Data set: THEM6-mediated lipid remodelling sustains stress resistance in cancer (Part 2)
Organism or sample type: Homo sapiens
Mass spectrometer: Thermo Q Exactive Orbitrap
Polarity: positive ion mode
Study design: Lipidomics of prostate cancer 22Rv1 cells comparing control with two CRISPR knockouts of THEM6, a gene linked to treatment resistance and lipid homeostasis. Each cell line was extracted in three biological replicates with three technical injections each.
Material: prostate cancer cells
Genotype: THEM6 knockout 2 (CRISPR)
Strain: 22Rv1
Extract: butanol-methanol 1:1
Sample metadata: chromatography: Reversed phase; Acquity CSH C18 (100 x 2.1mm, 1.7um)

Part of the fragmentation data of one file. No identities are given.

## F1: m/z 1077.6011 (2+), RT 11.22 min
169.1131 4
173.9447 4
183.3049 4
201.6517 5
247.8256 6
355.2617 5
514.1852 7
542.3072 6
654.6202 27
693.5348 7
727.2617 6
778.6103 91
837.6851 100
1268.3727 10
1389.4709 7
1580.3943 9
1821.9886 10

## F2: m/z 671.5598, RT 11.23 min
57.0231 6
134.8456 7
150.0090 6
160.9821 7
282.9924 8
322.7036 7
448.3310 8
671.5621 100

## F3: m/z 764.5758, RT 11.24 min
88.1119 4
102.1280 100
174.1705 5
188.8824 4
285.9477 5
483.9688 5
623.9554 5
754.7085 5

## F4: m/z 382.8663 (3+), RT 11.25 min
142.9484 9
164.9303 67
244.8969 7
262.9071 18
266.8786 40
284.8892 100
346.8448 4
364.8555 5
382.8656 2

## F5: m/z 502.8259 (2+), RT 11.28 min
82.7431 2
88.1122 15
90.8963 2
109.2872 2
111.7742 2
114.0170 2
136.6496 2
164.2962 1
164.9301 25
266.8787 18
284.8893 58
288.8600 2
306.8717 13
361.4239 2
364.8553 2
368.8266 22
382.8666 2
386.8374 100
404.8478 79
438.7188 2

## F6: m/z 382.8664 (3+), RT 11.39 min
142.9483 9
164.9302 66
244.8969 5
262.9070 17
266.8785 43
284.8891 100
346.8461 4
364.8562 6
382.8666 3

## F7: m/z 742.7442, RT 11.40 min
55.0265 8
236.2822 10
260.8300 10
388.4420 12
426.8321 13
510.7649 43
528.7773 100
533.4562 10
546.7886 76
634.3084 10

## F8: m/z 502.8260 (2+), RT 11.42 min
70.5211 1
88.1123 15
106.3443 2
111.3050 1
113.3597 2
126.9916 1
135.4113 2
161.8758 2
164.9303 29
266.8777 21
284.8892 56
294.1343 2
306.8719 14
368.8279 20
370.8873 2
382.8661 3
386.8377 100
404.8481 71
690.7376 2
913.0167 2

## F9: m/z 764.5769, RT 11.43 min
79.3139 4
82.7234 4
102.1280 100
109.5028 5
187.1948 5
209.3409 5
256.6812 5
347.6124 6
471.8649 5

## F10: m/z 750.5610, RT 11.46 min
78.3904 2
84.1323 1
87.7068 2
88.1122 100
105.1110 2
114.7667 2
126.2943 1
141.4616 2
182.2405 2
199.6026 2
275.3930 2
306.4959 2

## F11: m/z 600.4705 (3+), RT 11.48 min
133.0860 18
133.8706 2
164.9294 3
177.1120 9
229.5076 2
239.3284 2
284.8895 6
301.0411 2
327.2021 2
386.8367 27
404.8479 100
415.2524 26
469.6660 3
600.4718 10
705.7296 3
869.7391 3
975.4980 3
1084.4211 3

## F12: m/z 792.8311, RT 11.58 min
88.1122 100
93.9447 5
315.9721 6
333.2399 6
370.2992 6
427.4964 6
705.7228 11

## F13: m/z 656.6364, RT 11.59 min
92.9249 6
262.2529 100
280.2654 9
290.2846 6
294.9310 6
383.3157 64
497.7527 6
551.5045 13
638.6188 7

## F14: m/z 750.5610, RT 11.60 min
59.0494 2
62.0608 2
88.1122 100
117.0912 2
175.9167 2
410.2074 3
654.8694 3

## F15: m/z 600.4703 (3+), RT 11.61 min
133.0856 15
177.1126 5
242.5478 2
243.5397 2
249.7431 2
266.8778 3
284.8884 11
292.7187 3
353.8118 3
386.8374 31
404.8479 100
415.2547 32
484.8045 3
502.8233 3
553.0543 3
569.1260 4
600.4720 5

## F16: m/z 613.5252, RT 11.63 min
55.0182 22
89.0059 12
113.0378 5
115.0216 7
143.0163 100
161.0268 7
161.0846 5
293.8149 6

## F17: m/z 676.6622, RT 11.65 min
60.0447 100
68.9516 8
280.2632 44
298.2733 14
308.2968 11
409.2259 9
498.8934 10
543.4916 10
544.6601 10
658.6444 34

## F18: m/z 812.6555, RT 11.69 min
81.0701 9
126.9288 10
128.0612 10
339.2896 100
379.4124 11
474.3720 18
517.4902 12
734.1993 12
750.6135 11
753.5484 10

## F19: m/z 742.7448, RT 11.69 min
75.9663 7
193.0644 9
262.3061 8
510.7674 37
528.7787 100
542.7031 9
546.7869 56
655.6841 8
655.8096 9

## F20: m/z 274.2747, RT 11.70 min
258.8269 1
274.2744 100

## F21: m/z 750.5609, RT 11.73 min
59.0495 2
66.9126 1
88.1122 100
133.0090 2
188.9536 2
249.2236 2
257.7504 2
289.1540 2

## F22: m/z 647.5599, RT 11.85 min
441.2915 23
537.8548 4
647.5583 100

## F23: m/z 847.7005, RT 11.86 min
59.0496 3
129.0983 3
184.0736 100
185.0772 10
225.0424 3
239.0951 4
240.2387 3
252.9509 3
348.6517 3
413.2685 3
490.1235 3
539.8732 3
711.0073 4
747.4052 3
847.6924 3

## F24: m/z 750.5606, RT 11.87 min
54.8656 1
56.4299 2
58.2057 1
61.5332 1
75.7566 1
88.1122 100
91.3740 11
103.5606 2
105.6994 2
136.8485 2
142.2586 2
722.6926 2

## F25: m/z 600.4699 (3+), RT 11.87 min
133.0857 15
164.6372 2
177.1119 12
180.5274 2
213.0284 2
284.8878 4
368.8290 3
382.8692 2
386.8371 31
404.8477 100
415.2552 30
600.4697 5
721.1846 3
800.0198 3
1433.5111 3

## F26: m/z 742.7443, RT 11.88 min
137.0905 11
510.7659 48
528.7792 100
546.7906 80

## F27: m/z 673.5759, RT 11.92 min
73.0508 6
207.0995 13
283.1519 25
286.2829 8
561.4974 8
587.8217 11
673.5763 100

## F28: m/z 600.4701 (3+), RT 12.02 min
130.2519 2
133.0856 13
164.9305 2
177.1122 4
220.2078 2
284.8899 9
368.8299 2
371.8033 2
386.8377 28
404.8481 100
415.2548 31
600.4655 3
632.1584 3
940.6849 3
1030.9741 3
1273.8053 3

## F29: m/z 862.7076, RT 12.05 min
175.8947 12
186.7899 12
190.8992 10
348.8031 13
862.7102 100

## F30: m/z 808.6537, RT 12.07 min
116.9682 12
152.1632 6
179.8541 6
195.0362 100
216.0202 6
218.0084 6
264.2683 48
430.0995 6
475.1730 6
491.6530 7
614.6192 36

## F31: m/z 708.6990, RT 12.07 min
59.0608 100
109.8426 3
111.9635 3
147.0253 4
303.7200 5
430.3094 5
551.3286 13
687.3539 4

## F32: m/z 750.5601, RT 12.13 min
66.0922 2
74.0178 2
88.1122 100
95.8869 3
150.8405 2
285.7560 2
370.8525 2

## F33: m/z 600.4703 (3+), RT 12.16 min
133.0861 17
137.9771 2
141.1012 1
160.4221 1
168.0775 2
177.1123 9
197.1076 2
228.7731 2
266.8788 2
284.8901 3
326.6802 2
386.8381 30
404.8481 100
415.2531 29
421.0492 2
506.8415 2
600.4625 6
1029.8983 3

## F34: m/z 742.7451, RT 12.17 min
239.2792 10
355.8594 10
510.7688 52
528.7771 100
546.7874 50
580.8381 12

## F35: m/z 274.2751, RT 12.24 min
88.0762 1
91.3669 3
114.9453 1
274.2744 100

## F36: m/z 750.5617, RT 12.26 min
58.6203 2
64.3091 2
75.4971 2
88.1122 100
611.6614 2

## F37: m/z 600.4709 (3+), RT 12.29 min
129.9103 2
133.0859 18
151.7773 2
166.9218 2
177.1120 11
183.8654 2
188.0686 2
261.8208 2
284.8885 11
334.2112 2
386.8367 28
404.8478 100
408.8810 3
415.2538 33
439.8274 3
470.2998 3
502.8294 3
508.2344 3
513.2145 3
600.4710 3
908.6702 3

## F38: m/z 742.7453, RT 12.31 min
89.0598 7
366.2560 7
425.9583 8
426.8282 13
508.6929 9
510.7656 55
527.4603 9
528.7783 100
546.7919 79
701.1942 9

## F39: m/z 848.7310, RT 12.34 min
72.0641 2
165.0788 4
180.1021 33
184.9534 2
197.9575 2
377.1175 3
422.1465 3
636.8931 2
829.0214 3
848.7289 100

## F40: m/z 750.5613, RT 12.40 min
88.1122 100
90.0543 2
284.2532 2
354.1679 2
434.2818 2
444.6714 2

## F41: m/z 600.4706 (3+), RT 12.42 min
133.0858 20
143.0708 2
158.3990 2
177.1122 12
221.0135 2
221.1382 2
284.8903 6
386.8370 30
404.8481 100
415.2549 36
489.1154 2
538.8843 3
600.4752 11
708.5795 3

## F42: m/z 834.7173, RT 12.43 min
63.8937 6
110.1478 7
166.0862 100
206.1193 15
353.0327 7
757.6197 9
834.7145 62

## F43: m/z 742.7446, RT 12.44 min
99.0772 9
258.9892 10
272.2971 9
320.7884 10
510.7637 40
528.7815 100
546.7904 66
595.2685 10
637.1998 9
676.0289 10

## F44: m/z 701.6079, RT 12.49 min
57.9270 6
59.0495 8
61.9103 6
87.9870 8
117.0913 8
185.0392 7
293.7105 7
462.9109 8
503.7252 7
515.0273 7
701.6049 100

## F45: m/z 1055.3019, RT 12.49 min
93.0504 19
154.8301 17
219.8923 18
239.0941 28
299.0625 81
335.7050 19
355.0710 100
359.0312 22
429.0890 24
551.7910 19

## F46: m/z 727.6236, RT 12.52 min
59.6366 5
77.8285 5
80.6299 7
87.4211 5
137.6516 7
197.9437 7
230.5499 6
479.5543 7
727.6224 100

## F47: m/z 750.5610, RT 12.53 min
88.1122 100
370.3105 2
395.3642 2
486.0825 2
486.7559 2

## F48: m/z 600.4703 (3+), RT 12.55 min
131.5202 1
133.0860 19
147.2778 2
175.7955 2
177.1118 9
209.4233 2
284.8895 5
368.8271 3
382.8654 3
386.8371 29
389.0069 2
404.8481 100
413.1183 3
415.2538 37
502.8246 4
600.4735 10
1043.7756 4
1767.9414 3

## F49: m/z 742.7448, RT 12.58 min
51.9988 6
93.0804 9
253.9359 8
483.5629 9
510.7686 35
528.7784 100
546.7872 50

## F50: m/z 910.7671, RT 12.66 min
68.8801 74
190.9773 88
205.0417 85
389.3465 100

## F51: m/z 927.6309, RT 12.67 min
107.0994 5
184.0733 44
330.2429 6
525.6326 6
731.5414 7
754.5142 7
845.0969 7
927.6259 100
